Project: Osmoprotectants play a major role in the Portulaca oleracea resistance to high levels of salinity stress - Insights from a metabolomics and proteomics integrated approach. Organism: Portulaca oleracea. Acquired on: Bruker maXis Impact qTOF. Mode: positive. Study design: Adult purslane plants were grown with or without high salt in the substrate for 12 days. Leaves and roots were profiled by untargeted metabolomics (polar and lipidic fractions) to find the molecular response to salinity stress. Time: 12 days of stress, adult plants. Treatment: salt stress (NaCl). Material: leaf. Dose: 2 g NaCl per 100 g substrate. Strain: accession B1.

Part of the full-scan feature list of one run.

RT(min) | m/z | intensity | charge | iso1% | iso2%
0.07 | 922.010 | 1.0e6 | 1 | 15 | -
0.07 | 622.029 | 9.3e5 | - | - | -
0.07 | 1221.991 | 9.2e5 | - | - | -
0.07 | 1521.972 | 4.0e5 | - | - | -
0.08 | 335.331 | 1.6e5 | 1 | 23 | 3
0.08 | 321.316 | 1.6e5 | 1 | 22 | -
0.08 | 307.300 | 1.5e5 | 1 | 21 | 3
0.08 | 293.284 | 1.4e5 | 1 | 20 | -
0.08 | 291.268 | 1.1e5 | 1 | 21 | -
0.08 | 295.300 | 7.1e4 | 1 | 21 | 3
0.08 | 363.362 | 4.6e4 | 1 | 29 | 6
0.08 | 349.346 | 4.0e4 | 1 | 27 | -
0.08 | 323.331 | 3.6e4 | 1 | 25 | -
0.08 | 289.253 | 2.7e4 | 1 | 19 | -
0.08 | 303.268 | 2.6e4 | 1 | 28 | -
0.08 | 287.237 | 2.6e4 | 1 | 24 | -
0.08 | 333.315 | 2.3e4 | 1 | 26 | -
0.08 | 347.330 | 2.3e4 | 1 | 29 | -
0.08 | 315.268 | 2.0e4 | 1 | 20 | -
0.08 | 375.362 | 2.0e4 | 1 | 30 | -
0.08 | 331.300 | 1.8e4 | 1 | 21 | -
0.08 | 361.347 | 1.7e4 | 1 | 33 | -
0.08 | 305.283 | 1.7e4 | 1 | 24 | -
0.08 | 317.283 | 1.7e4 | 1 | 24 | -
0.08 | 447.347 | 1.3e4 | 1 | 31 | -
0.08 | 301.252 | 1.1e4 | 1 | 26 | -
0.08 | 548.504 | 9.2e3 | - | - | -
0.08 | 359.331 | 8.5e3 | 1 | 28 | -
0.08 | 377.377 | 8.1e3 | 1 | 35 | -
0.08 | 1307.966 | 7.6e3 | 1 | 23 | -
0.08 | 345.315 | 7.4e3 | 1 | 29 | -
0.08 | 329.283 | 7.0e3 | 1 | 29 | -
0.08 | 694.141 | 6.9e3 | 1 | 54 | -
0.08 | 343.299 | 6.9e3 | 1 | 29 | -
0.08 | 403.393 | 6.6e3 | 1 | 36 | -
0.08 | 419.316 | 6.5e3 | 1 | 34 | -
0.08 | 405.409 | 6.4e3 | 1 | 39 | -
0.08 | 475.415 | 6.4e3 | 1 | 40 | -
0.08 | 373.346 | 6.2e3 | 1 | 37 | -
0.08 | 389.377 | 6.1e3 | - | - | -
0.08 | 1557.951 | 5.9e3 | - | - | -
0.08 | 391.393 | 5.3e3 | - | - | -
0.08 | 387.362 | 5.3e3 | - | - | -
0.08 | 392.288 | 4.3e3 | - | - | -
0.08 | 292.155 | 4.2e3 | - | - | -
0.08 | 419.424 | 4.2e3 | 1 | 36 | -
0.08 | 385.346 | 3.7e3 | - | - | -
0.08 | 311.294 | 3.5e3 | - | - | -
0.08 | 399.361 | 3.3e3 | - | - | -
0.08 | 401.377 | 3.2e3 | - | - | -
0.08 | 531.477 | 2.8e3 | - | - | -
0.08 | 415.393 | 2.8e3 | - | - | -
0.08 | 433.441 | 2.6e3 | - | - | -
0.08 | 365.342 | 2.5e3 | - | - | -
0.08 | 427.386 | 2.5e3 | - | - | -
0.08 | 501.466 | 2.4e3 | - | - | -
0.09 | 293.175 | 1.7e5 | 1 | 19 | -
0.09 | 294.206 | 6.6e4 | - | - | -
0.09 | 663.453 | 3.4e4 | 1 | 48 | 14
0.09 | 652.499 | 1.5e4 | 1 | 43 | 16
0.09 | 550.628 | 1.5e4 | 1 | 39 | 9
0.09 | 608.473 | 1.5e4 | 1 | 38 | 13
0.09 | 680.480 | 1.4e4 | 1 | 48 | 15
0.09 | 696.525 | 1.3e4 | 1 | 42 | 16
0.09 | 522.598 | 1.3e4 | 1 | 43 | -
0.09 | 310.201 | 1.2e4 | - | - | -
0.09 | 368.425 | 9.7e3 | 1 | 31 | -
0.09 | 309.279 | 8.1e3 | - | - | -
0.09 | 626.659 | 7.9e3 | 1 | 51 | 16
0.09 | 740.551 | 7.8e3 | 1 | 45 | -
0.09 | 598.628 | 6.7e3 | - | - | -
0.09 | 650.483 | 6.4e3 | 1 | 46 | -
0.09 | 363.312 | 5.9e3 | - | - | -
0.09 | 285.221 | 5.8e3 | - | - | -
0.09 | 606.457 | 5.7e3 | - | - | -
0.09 | 694.509 | 4.9e3 | 1 | 59 | -
0.09 | 313.252 | 4.9e3 | - | - | -
0.09 | 784.577 | 4.6e3 | 1 | 43 | -
0.09 | 305.247 | 4.6e3 | - | - | -
0.09 | 494.566 | 4.5e3 | - | - | -
0.09 | 327.268 | 4.4e3 | - | - | -
0.09 | 337.311 | 4.3e3 | - | - | -
0.09 | 299.237 | 3.9e3 | - | - | -
0.09 | 301.216 | 3.8e3 | - | - | -
0.09 | 304.299 | 3.6e3 | - | - | -
0.09 | 337.251 | 3.6e3 | - | - | -
0.09 | 520.421 | 3.5e3 | - | - | -
0.09 | 370.222 | 3.4e3 | - | - | -
0.09 | 312.362 | 3.4e3 | - | - | -
0.09 | 738.535 | 3.3e3 | - | - | -
0.09 | 341.283 | 3.0e3 | - | - | -
0.09 | 328.321 | 2.9e3 | - | - | -
0.09 | 562.431 | 2.8e3 | - | - | -
0.09 | 355.297 | 2.6e3 | - | - | -
0.09 | 340.393 | 2.5e3 | - | - | -
0.09 | 351.326 | 2.4e3 | - | - | -
0.09 | 570.597 | 2.4e3 | - | - | -
0.09 | 546.400 | 2.4e3 | - | - | -
0.09 | 435.359 | 2.3e3 | - | - | -
0.09 | 322.048 | 3.1e5 | 1 | 6 | 1
0.09 | 299.162 | 1.0e4 | 1 | 22 | -
0.09 | 564.447 | 9.3e3 | 1 | 37 | -
0.09 | 354.284 | 7.7e3 | - | - | -
0.09 | 297.240 | 6.7e3 | - | - | -
0.09 | 325.201 | 5.1e3 | - | - | -
0.09 | 292.191 | 4.4e3 | - | - | -
0.09 | 285.334 | 4.4e3 | - | - | -
0.09 | 315.156 | 3.9e3 | - | - | -
0.09 | 298.238 | 3.7e3 | - | - | -
0.09 | 326.269 | 3.5e3 | - | - | -
0.09 | 312.253 | 2.9e3 | - | - | -
0.09 | 542.353 | 2.7e3 | - | - | -
0.09 | 356.352 | 2.5e3 | - | - | -
0.09 | 388.394 | 2.3e3 | - | - | -
0.10 | 430.913 | 6.4e4 | 1 | 8 | -
0.10 | 446.887 | 1.3e4 | - | - | -
0.10 | 838.836 | 8.9e3 | - | - | -
0.10 | 566.887 | 8.1e3 | - | - | -
0.10 | 294.938 | 7.9e3 | - | - | -
0.10 | 702.862 | 7.8e3 | - | - | -
0.10 | 974.811 | 7.5e3 | - | - | -
0.10 | 1110.785 | 4.4e3 | - | - | -
0.10 | 854.810 | 2.9e3 | - | - | -
0.10 | 352.897 | 2.8e3 | - | - | -
0.10 | 1246.759 | 2.5e3 | - | - | -
0.11 | 323.331 | 2.6e4 | 1 | 23 | 7
0.11 | 357.314 | 5.4e3 | - | - | -
0.11 | 1194.816 | 5.2e3 | 1 | 66 | -
0.11 | 351.361 | 4.1e3 | - | - | -
0.12 | 622.029 | 5.8e5 | 1 | 11 | 2
0.12 | 922.009 | 5.2e5 | 1 | 17 | 2
0.12 | 1221.990 | 3.4e5 | 1 | 22 | 4
0.12 | 1521.970 | 1.5e5 | 1 | 31 | 6
0.12 | 295.300 | 5.6e4 | - | - | -
0.14 | 659.983 | 3.2e3 | - | - | -
0.14 | 959.963 | 4.8e3 | 1 | 25 | -
0.14 | 1259.944 | 4.0e3 | - | - | -
0.15 | 1559.925 | 5.3e3 | 1 | 29 | -
0.29 | 294.938 | 4.3e3 | - | - | -
0.78 | 469.328 | 2.7e3 | - | - | -
0.83 | 288.921 | 3.5e3 | - | - | -
0.84 | 329.172 | 2.3e3 | - | - | -
0.93 | 365.105 | 6.9e3 | 1 | 21 | -
0.93 | 339.105 | 2.7e4 | 1 | 19 | 5
0.93 | 334.149 | 1.1e4 | 1 | 17 | -
0.93 | 433.146 | 7.3e3 | 1 | 24 | -
0.93 | 727.348 | 6.0e3 | 1 | 43 | -
0.93 | 379.100 | 5.1e3 | - | - | -
0.93 | 463.156 | 4.3e3 | 1 | 28 | -
0.93 | 738.389 | 3.8e3 | 1 | 46 | 32
0.93 | 415.136 | 3.5e3 | 1 | 32 | -
0.93 | 697.337 | 3.4e3 | - | - | -
0.93 | 708.379 | 2.3e3 | 1 | 56 | -
0.94 | 355.079 | 2.6e4 | 1 | 19 | 10
0.94 | 395.074 | 6.3e3 | 1 | 30 | 29
0.94 | 449.121 | 5.3e3 | 1 | 20 | -
0.94 | 725.332 | 4.1e3 | 1 | 31 | -
0.94 | 757.360 | 4.0e3 | 1 | 44 | -
0.94 | 729.313 | 3.8e3 | - | - | -
0.94 | 695.322 | 3.5e3 | 1 | 42 | -
0.94 | 722.393 | 3.4e3 | 1 | 42 | -
0.94 | 381.080 | 3.2e3 | - | - | -
0.94 | 317.121 | 3.1e3 | - | - | -
0.94 | 752.404 | 3.0e3 | 1 | 53 | -
0.94 | 744.336 | 3.0e3 | - | - | -
0.94 | 325.091 | 3.0e3 | - | - | -
0.94 | 712.307 | 2.4e3 | - | - | -
0.95 | 431.111 | 5.0e3 | 1 | 24 | -
0.95 | 411.197 | 4.2e3 | 1 | 26 | -
0.95 | 741.308 | 3.9e3 | 1 | 53 | -
0.95 | 759.319 | 3.9e3 | 1 | 41 | -
0.95 | 773.335 | 3.8e3 | 1 | 46 | -
0.95 | 479.131 | 3.7e3 | - | - | -
0.95 | 709.281 | 3.3e3 | 1 | 41 | -
0.95 | 357.118 | 3.0e3 | - | - | -
0.95 | 727.294 | 3.0e3 | 1 | 49 | -
0.95 | 693.276 | 2.7e3 | - | - | -
0.95 | 375.146 | 2.5e3 | - | - | -
0.95 | 503.188 | 2.4e3 | - | - | -
0.96 | 427.137 | 5.5e3 | 1 | 22 | -
0.96 | 411.159 | 4.2e3 | 1 | 37 | -
0.96 | 858.995 | 4.0e3 | 2 | 78 | -
0.96 | 713.315 | 3.7e3 | - | - | -
0.96 | 323.109 | 3.0e3 | - | - | -
0.96 | 485.302 | 2.8e3 | 1 | 45 | -
0.96 | 406.208 | 2.6e3 | - | - | -
0.96 | 720.378 | 2.5e3 | 1 | 43 | -
0.96 | 371.074 | 2.5e3 | - | - | -
0.96 | 442.126 | 2.4e3 | 1 | 44 | -
0.97 | 425.158 | 1.1e4 | 1 | 30 | -
0.97 | 1144.656 | 6.6e3 | 3 | 177 | -
0.97 | 397.133 | 3.6e3 | - | - | -
0.97 | 383.169 | 2.7e3 | - | - | -
0.97 | 303.084 | 2.5e3 | - | - | -
0.97 | 387.142 | 2.5e3 | - | - | -
0.98 | 427.171 | 6.9e3 | 1 | 29 | 21
0.98 | 320.185 | 4.5e3 | 1 | 26 | -
0.98 | 859.246 | 4.3e3 | - | - | -
0.98 | 389.158 | 3.8e3 | - | - | -
0.98 | 401.111 | 3.3e3 | 1 | 38 | -
